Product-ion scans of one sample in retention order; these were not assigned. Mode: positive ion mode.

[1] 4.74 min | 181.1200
181.121:100
169.091:31
163.137:12
159.968:19
156.139:19
142.061:32
141.089:35
139.969:18
135.133:26

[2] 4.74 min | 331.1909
331.186:96
329.185:73
315.269:33
315.117:41
271.164:52
253.084:23
243.149:41
231.058:55
230.991:32
218.861:38
215.112:61
211.096:47
173.979:53
149.059:100

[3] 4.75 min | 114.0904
114.091:100
104.289:22

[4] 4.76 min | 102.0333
97.027:77
93.126:6
88.023:100
79.016:26

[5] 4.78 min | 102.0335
97.028:83
91.032:51
88.024:100
79.015:39

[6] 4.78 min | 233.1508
228.055:60
221.972:59
217.159:100
210.926:90
203.137:78
203.111:70
200.226:70
191.096:60
182.157:63
175.142:79
174.100:59
166.058:82
152.932:75
146.128:74
141.087:71
133.101:73
132.968:74
130.125:85
111.120:68
111.042:60
95.084:56
81.072:63

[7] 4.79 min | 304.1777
287.150:11
286.103:21
285.179:20
282.079:17
279.215:7
279.105:32
258.148:18
254.884:31
248.871:13
246.077:27
246.047:30
245.844:5
245.081:100
231.110:12
215.177:21
207.117:8
204.954:23
199.100:20

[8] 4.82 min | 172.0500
167.037:74
160.117:31
156.035:89
155.108:77
153.030:98
144.024:100
143.020:67
139.009:63
121.004:86
90.901:75

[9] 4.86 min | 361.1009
295.022:5
279.034:9
260.062:7
251.055:5
250.055:100
249.055:7
246.041:4
239.964:6
238.963:14
231.032:4
227.003:5
223.026:9
222.025:17
220.953:12
218.015:4
217.014:5
202.997:14
193.993:11
184.985:5
177.053:19
150.025:7
149.022:31

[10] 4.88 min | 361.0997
279.028:19
267.001:13
261.063:13
260.063:24
259.066:14
252.111:13
251.078:12
250.054:100
238.970:14
234.961:12
231.007:11
222.021:13
217.019:11
204.963:12
202.995:67
201.999:13
195.007:11
193.992:18
177.055:23
150.024:12
149.023:37
148.967:12

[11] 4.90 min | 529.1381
529.142:17
444.974:11
417.178:8
415.154:12
343.072:17
327.043:9
325.130:8
325.059:100
322.936:9
308.098:12
308.049:14
307.192:10
307.049:46
305.174:9
302.105:10
270.033:10
269.036:14
251.021:12
225.044:25
207.033:20
177.050:9
82.943:10

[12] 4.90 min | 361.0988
323.031:40
279.035:49
260.064:63
250.056:100
243.015:43
238.960:65
237.034:41
236.050:41
232.078:42
231.038:44
225.009:49
222.021:92
217.018:70
213.006:70
208.011:52
204.014:41
202.999:85
193.993:68
178.054:56
167.997:42
150.024:43
149.025:49

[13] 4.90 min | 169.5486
169.552:45
164.536:12
156.540:29
155.526:41
153.537:46
151.037:43
150.525:50
141.513:100
125.117:15
124.524:57

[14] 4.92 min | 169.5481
167.040:64
142.090:20
140.036:100
139.016:56
117.018:59
107.081:52

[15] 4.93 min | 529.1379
529.142:14
410.095:15
392.159:20
368.683:19
343.068:70
325.058:100
309.731:17
307.151:16
307.115:15
307.045:68
297.239:17
270.040:18
269.034:39
246.103:15
245.081:27
243.053:38
225.043:42
220.101:14
207.029:24
189.042:16
189.017:15
188.992:17

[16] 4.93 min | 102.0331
100.048:5
97.027:100
88.024:36
84.955:18
79.015:20

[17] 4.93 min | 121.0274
121.028:100
111.038:37
102.036:91
98.992:17
93.067:24
88.028:46
79.015:48

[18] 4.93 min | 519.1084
519.108:36
409.181:32
409.065:49
401.166:38
335.049:31
334.057:45
333.036:74
325.076:48
316.895:38
315.030:47
297.242:100
297.023:33
288.053:31
287.039:34
269.035:32
252.026:34
245.072:32
233.016:32
225.042:60
219.939:32
207.033:35
140.069:34

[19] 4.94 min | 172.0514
170.052:47
167.187:16
165.037:41
161.814:6
159.049:12
157.040:28
156.035:44
151.020:26
150.022:36
144.042:58
139.112:33
139.013:100
138.930:32
137.131:38
130.965:28
121.004:83
116.020:48
94.105:10
91.052:33

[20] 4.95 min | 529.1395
527.240:20
473.164:16
365.183:13
326.062:33
325.059:100
307.126:15
307.048:34
305.192:14
287.047:19
270.033:12
269.030:14
251.022:35
245.084:28
243.059:22
234.016:12
233.072:12
233.010:24
232.969:13
225.043:12
189.019:22
152.077:13
80.946:13

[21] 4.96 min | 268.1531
257.108:42
255.106:42
250.053:60
249.140:43
236.044:47
235.040:52
233.148:48
231.044:34
230.023:12
221.028:60
211.960:23
204.957:34
198.133:45
189.156:41
178.975:31
177.056:54
160.971:26
150.030:20
149.022:100
109.100:36
97.063:53

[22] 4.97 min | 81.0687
81.243:28
81.069:100

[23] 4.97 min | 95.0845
95.085:100
88.026:16
80.037:22

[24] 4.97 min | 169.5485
168.036:88
165.039:80
158.041:100
151.942:85
151.113:65
151.039:65
150.027:73
149.038:76
149.018:80
144.919:24
129.955:83
126.012:94
111.999:64
102.995:68
97.990:88

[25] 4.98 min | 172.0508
170.125:12
158.038:45
156.035:34
154.163:33
152.053:71
151.022:40
149.028:21
148.977:55
142.020:50
139.016:86
131.929:34
130.007:100
111.995:43
94.975:63
85.061:47

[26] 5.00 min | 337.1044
337.108:55
335.250:45
317.029:48
315.029:57
313.228:42
307.147:41
307.053:55
277.092:36
228.079:50
226.045:36
213.108:36
209.039:48
208.014:31
195.011:38
193.001:40
189.022:37
177.052:47
159.137:36
149.025:100
115.094:45
107.085:45
103.008:39

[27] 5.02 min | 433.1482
433.149:100
431.264:17
418.129:38
404.101:17
403.101:55
400.105:24
395.828:16
374.065:15
358.064:17
355.031:17
353.095:17
345.058:30
329.207:19
299.055:14
288.928:16
275.011:18
268.151:18
267.192:17
245.077:15
227.032:16
211.084:16
127.052:18

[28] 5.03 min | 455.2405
415.235:39
412.756:48
399.054:37
391.222:29
351.124:40
343.160:40
339.103:37
325.069:35
319.103:41
302.164:41
257.057:32
246.081:42
245.077:100
242.176:34
235.134:47
235.011:38
233.149:30
233.075:29
215.022:32
207.028:36
176.986:35
149.021:75

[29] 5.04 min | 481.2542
451.059:17
415.296:15
409.660:18
381.088:15
378.930:13
327.090:15
325.094:14
261.169:18
261.076:18
261.045:53
260.175:24
259.213:20
259.163:82
258.874:27
258.746:17
257.152:60
246.082:46
245.079:100
243.102:21
214.035:23
195.008:16
103.048:18

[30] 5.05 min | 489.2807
445.066:43
431.127:28
426.237:31
370.150:38
357.128:28
342.020:48
327.101:50
315.022:28
277.172:40
269.129:29
267.163:30
267.137:29
265.187:39
258.158:32
257.194:43
257.154:53
251.124:37
245.079:100
223.048:34
219.176:32
202.924:40
80.948:59

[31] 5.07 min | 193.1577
193.156:64
182.060:56
181.057:100
176.156:50
175.144:49
175.113:46
170.048:69
167.043:70
165.156:42
165.129:47
163.015:48
157.983:47
156.030:57
150.022:41
140.017:42
139.021:54
133.926:45
130.014:62
121.004:50
119.080:40
105.060:47
102.996:82

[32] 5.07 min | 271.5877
255.996:42
251.072:100
250.168:40
250.048:44
246.993:42
240.993:30
240.108:30
237.062:39
231.146:36
231.004:35
230.101:33
222.025:47
221.075:49
212.001:53
195.012:75
193.996:39
187.030:47
183.033:32
181.026:50
179.883:46
120.094:57
116.003:33

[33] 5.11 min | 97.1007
97.122:14
97.100:100
97.050:20

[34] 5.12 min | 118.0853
118.085:100
115.054:18

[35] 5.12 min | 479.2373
461.242:15
457.138:14
436.157:11
427.877:12
354.129:14
325.062:13
320.077:12
308.057:11
284.072:12
259.162:47
258.150:19
257.152:77
247.082:15
246.078:21
245.080:100
196.828:22
194.814:12
194.124:13
183.065:11
175.140:14
133.090:18
80.948:16

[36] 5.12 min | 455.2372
438.198:29
435.755:34
363.081:28
352.933:34
349.650:59
333.039:36
327.874:39
289.161:36
282.089:34
273.944:47
269.047:30
263.094:27
251.024:27
245.083:100
234.075:51
233.146:41
217.079:35
208.034:39
189.025:41
186.003:41
174.971:28
157.961:39

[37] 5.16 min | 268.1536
265.029:15
259.779:41
250.098:73
250.051:72
249.718:67
233.157:52
227.992:21
207.020:78
203.934:51
191.146:100
191.111:77
176.064:95
173.033:45
159.009:73
149.018:52
141.091:55
141.056:27
83.081:66

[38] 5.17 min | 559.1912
546.873:27
517.290:22
428.876:21
345.159:26
339.259:29
338.199:19
337.106:100
336.147:24
325.058:29
313.052:20
312.275:21
307.069:25
299.017:26
297.228:28
295.179:22
279.128:22
270.216:19
269.037:25
245.075:23
240.062:25
233.157:21
231.037:34

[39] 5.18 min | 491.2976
338.137:6
333.126:5
332.038:5
321.145:4
307.157:5
300.097:4
297.026:4
270.212:25
269.251:9
269.208:100
269.155:4
264.101:6
246.083:9
245.114:4
245.077:60
244.907:5
240.047:5
225.042:5
207.132:4
159.075:6
139.148:4
81.071:7

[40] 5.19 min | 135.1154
135.117:100
107.085:23
98.079:26
95.085:16
93.067:31
92.059:18
81.069:37
79.056:24

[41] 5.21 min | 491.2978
360.269:1
326.156:1
311.096:1
271.212:2
270.211:15
269.247:6
269.209:100
269.129:1
267.296:2
264.101:1
259.098:1
258.982:1
247.084:3
246.082:8
245.116:2
245.079:43
225.102:1
223.170:1
201.037:1
183.173:1
171.093:2
139.143:1

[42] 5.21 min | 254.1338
243.042:13
240.117:13
239.145:13
233.106:18
232.121:19
231.113:100
226.108:18
225.041:26
223.123:19
223.115:15
222.109:65
219.176:15
208.028:14
183.183:15
181.080:13
179.199:16
167.102:14
153.050:14
147.018:13
139.014:21
107.083:18
83.083:14

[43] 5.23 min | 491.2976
343.079:3
311.139:3
289.057:2
283.102:2
272.101:2
271.215:6
270.213:19
269.260:5
269.209:100
269.152:3
259.889:3
247.084:2
246.082:13
245.078:72
231.113:3
223.135:3
219.123:3
209.194:3
200.764:3
195.011:3
179.029:3
140.069:2

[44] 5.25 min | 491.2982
445.411:6
435.170:6
391.194:6
339.151:5
273.149:7
270.210:16
269.209:100
267.156:7
259.167:11
257.149:5
255.135:6
246.102:5
246.082:12
246.056:6
245.078:37
244.876:8
237.185:6
232.051:7
222.007:5
196.201:7
195.097:6
160.988:6

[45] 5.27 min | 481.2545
313.148:1
293.133:1
291.135:1
278.099:1
275.163:1
263.052:2
262.169:1
261.168:1
261.105:1
260.171:14
260.098:3
259.924:1
259.166:100
255.316:1
255.288:1
245.850:1
245.078:10
244.988:2
229.056:1
181.016:1
122.115:2
116.097:1

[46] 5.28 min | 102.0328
97.028:35
91.026:26
88.021:100
85.059:11
79.021:25

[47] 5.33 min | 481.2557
479.295:3
465.173:4
381.993:4
371.168:4
339.107:4
333.032:4
297.061:3
277.116:4
263.158:4
262.981:3
261.052:5
260.171:17
259.168:100
257.154:10
246.083:17
245.109:5
245.079:40
238.924:4
231.799:5
217.120:3
137.971:3
109.916:5

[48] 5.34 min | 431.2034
403.060:3
380.751:5
373.128:4
369.175:4
307.042:4
286.108:4
285.183:5
269.207:4
269.067:3
246.140:4
246.083:24
245.125:3
245.078:100
239.874:4
209.114:10
198.954:3
147.062:5
128.051:3
119.080:4
115.050:4
107.083:4
97.120:4

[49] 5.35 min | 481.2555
443.261:4
438.157:4
387.049:3
384.320:4
371.141:5
369.160:4
367.706:6
321.095:4
277.175:4
261.178:5
261.112:4
260.167:13
260.081:4
259.167:100
257.154:7
257.105:4
249.151:5
246.084:6
245.963:5
245.079:40
227.224:4
191.050:5

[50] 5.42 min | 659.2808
657.274:25
604.402:18
544.583:18
542.007:21
537.499:17
438.202:39
437.188:100
437.059:24
436.186:25
435.170:21
430.071:17
420.910:23
387.065:20
385.077:18
375.008:18
296.160:17
245.153:17
245.078:26
227.060:18
225.045:22
149.026:24
89.056:24

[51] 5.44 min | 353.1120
353.116:24
351.217:26
335.248:23
335.168:23
335.069:25
333.085:23
315.198:21
269.207:24
269.039:36
260.081:30
253.141:23
251.073:100
246.099:32
244.067:24
242.068:60
195.012:92
194.107:30
186.006:31
167.995:53
163.999:27
149.021:27
99.063:28

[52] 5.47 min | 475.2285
473.342:5
455.011:5
450.143:5
435.157:6
335.062:6
322.140:5
299.110:6
266.052:7
255.150:11
254.145:21
254.053:5
253.141:100
246.083:6
245.078:18
237.111:5
236.166:5
231.158:5
223.039:7
222.974:6
211.093:6
205.079:5
134.087:6

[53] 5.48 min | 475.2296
473.317:14
456.187:14
393.120:17
373.228:14
344.945:13
341.818:13
329.103:15
322.258:16
313.204:17
312.206:15
254.225:16
254.144:25
253.140:100
252.917:14
251.071:18
246.080:22
245.079:26
232.130:21
226.997:19
211.101:16
140.997:14
120.901:18

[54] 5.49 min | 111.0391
99.014:100
97.032:66
96.007:82
87.007:78
79.017:69

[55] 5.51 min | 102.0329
100.036:27
97.028:45
88.024:100
84.957:28
82.870:6
79.018:32

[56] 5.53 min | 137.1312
137.132:100
126.028:39
99.950:20
95.082:22
81.070:58

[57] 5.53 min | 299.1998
295.219:37
284.153:28
275.260:35
263.207:30
259.165:45
259.088:28
257.149:27
254.196:38
253.191:40
248.877:27
243.053:40
237.105:46
211.149:43
208.967:30
186.069:44
183.108:42
182.104:50
173.136:100
169.100:28
159.117:35
114.099:54
109.968:42

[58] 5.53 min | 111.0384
100.127:57
100.034:100
99.010:59
98.896:47
97.042:36
90.006:66
87.003:99

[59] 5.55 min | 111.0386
111.040:47
99.014:100
98.949:13
97.031:38
91.026:57
89.025:35
88.020:40
87.004:46
79.019:53

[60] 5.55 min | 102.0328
97.026:100
88.023:70
88.005:63
84.958:52
79.018:84

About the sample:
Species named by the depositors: Homo sapiens
Acquired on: maXis
Method: UPLC-Q-TOF maXis positive mode
Material: personal beauty product
Dataset: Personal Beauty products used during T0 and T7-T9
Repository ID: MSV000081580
